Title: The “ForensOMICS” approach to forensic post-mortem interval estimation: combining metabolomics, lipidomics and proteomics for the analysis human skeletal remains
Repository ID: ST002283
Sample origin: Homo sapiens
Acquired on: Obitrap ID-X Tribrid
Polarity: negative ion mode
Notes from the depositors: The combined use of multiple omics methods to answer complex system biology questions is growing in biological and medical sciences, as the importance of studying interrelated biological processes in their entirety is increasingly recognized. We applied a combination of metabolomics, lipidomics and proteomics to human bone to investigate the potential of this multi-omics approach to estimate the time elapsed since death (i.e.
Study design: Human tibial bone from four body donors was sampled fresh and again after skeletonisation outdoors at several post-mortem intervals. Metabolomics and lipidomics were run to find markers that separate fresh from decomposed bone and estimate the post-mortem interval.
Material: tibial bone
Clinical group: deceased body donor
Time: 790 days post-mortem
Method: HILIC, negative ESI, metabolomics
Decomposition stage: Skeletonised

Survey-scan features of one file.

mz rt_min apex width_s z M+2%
572.850 6.20 4.6e4 47 - -
1093.216 6.20 3.4e4 5 1 -
444.889 6.20 2.5e4 13 - -
540.461 6.21 9.3e4 6 1 -
530.432 6.21 4.8e4 6 1 36
557.451 6.21 4.1e4 6 - -
586.458 6.21 3.9e4 6 - -
1055.241 6.21 3.3e4 6 1 82
613.478 6.21 2.9e4 9 - -
654.439 6.22 3.1e4 5 - -
558.453 6.22 2.7e4 5 - -
1092.219 6.23 2.3e4 8 - -
650.865 6.24 7.3e4 65 - -
632.450 6.24 2.5e4 4 - -
576.861 6.25 6.2e4 66 - -
368.888 6.25 4.5e4 15 - -
712.836 6.25 3.1e4 42 - -
514.409 6.25 2.6e4 5 - -
686.835 6.25 2.4e4 12 - -
582.878 6.26 1.2e5 101 - -
718.853 6.26 5.0e4 33 - -
570.471 6.27 6.0e4 6 1 -
504.863 6.27 4.5e4 92 - -
559.471 6.27 4.1e4 9 1 -
697.571 6.28 5.7e4 11 - -
753.534 6.29 9.6e4 7 1 24
723.586 6.29 8.2e4 6 1 -
560.442 6.29 3.6e4 5 1 38
755.350 6.29 2.8e4 15 - -
820.573 6.30 6.1e4 6 1 -
1189.799 6.30 3.3e4 7 - -
820.516 6.30 3.1e4 7 - -
696.567 6.31 1.2e5 8 - -
698.566 6.31 4.9e4 7 1 -
844.413 6.31 3.8e4 17 - -
706.500 6.31 2.8e4 6 - -
840.542 6.32 9.9e4 6 1 18
1179.770 6.32 3.8e4 6 1 63
908.529 6.32 3.6e4 5 1 -
789.545 6.33 6.4e4 3 1 -
440.887 6.33 5.4e4 57 - -
578.866 6.33 5.1e4 103 - -
742.501 6.33 2.4e4 5 - -
561.345 6.34 2.3e4 27 - -
658.288 6.34 2.3e4 4 - -
644.848 6.35 4.7e4 36 - -
607.455 6.36 3.2e4 5 1 -
583.467 6.36 2.3e4 6 - -
459.346 6.37 5.3e4 5 1 -
714.841 6.37 2.7e4 60 - -
974.599 6.38 1.1e5 5 1 21
586.458 6.38 7.1e4 5 1 41
1101.247 6.38 4.8e4 6 1 92
1178.244 6.38 4.5e4 5 1 50
566.477 6.38 4.2e4 8 1 -
1042.586 6.38 4.0e4 5 1 -
613.477 6.38 3.0e4 6 - -
1171.739 6.38 2.9e4 3 1 -
860.604 6.38 2.7e4 6 - -
838.550 6.38 2.6e4 6 - -
896.583 6.38 4.1e4 5 1 53
1177.244 6.38 3.4e4 5 - -
1147.790 6.40 2.3e4 6 1 -
596.487 6.40 1.1e5 5 1 -
648.493 6.40 4.9e4 7 1 -
422.111 6.40 2.4e4 10 - -
837.546 6.41 4.6e4 6 - -
511.174 6.42 6.7e4 9 - -
968.511 6.42 3.5e4 7 - -
599.327 6.42 3.0e4 35 1 -
690.390 6.42 3.0e4 11 - -
469.127 6.42 2.9e4 9 - -
606.472 6.43 1.1e5 10 - -
873.508 6.43 1.0e5 7 - -
832.538 6.43 6.9e4 7 - -
1009.481 6.43 6.0e4 7 1 55
889.492 6.43 5.5e4 7 - -
900.525 6.43 4.6e4 7 1 -
1088.501 6.43 4.3e4 8 - -
957.479 6.43 4.0e4 6 1 -
1025.467 6.43 4.0e4 7 - -
861.542 6.43 3.8e4 8 - -
421.278 6.43 3.7e4 53 - -
862.544 6.43 3.4e4 5 - -
704.581 6.43 3.3e4 8 1 -
612.389 6.43 2.8e4 10 - -
929.529 6.43 2.7e4 7 - -
899.510 6.43 2.7e4 5 - -
821.506 6.43 2.6e4 6 - -
565.445 6.43 2.6e4 10 - -
867.514 6.44 9.1e4 6 1 -
1081.481 6.44 7.6e4 8 1 20
765.572 6.44 7.2e4 7 1 -
941.495 6.44 6.3e4 9 1 52
1014.497 6.44 5.6e4 8 1 -
741.818 6.44 4.8e4 4 - -
753.374 6.44 4.8e4 5 - -
535.383 6.44 4.5e4 21 1 83
644.380 6.44 4.5e4 10 1 -
1155.485 6.44 4.2e4 9 1 -
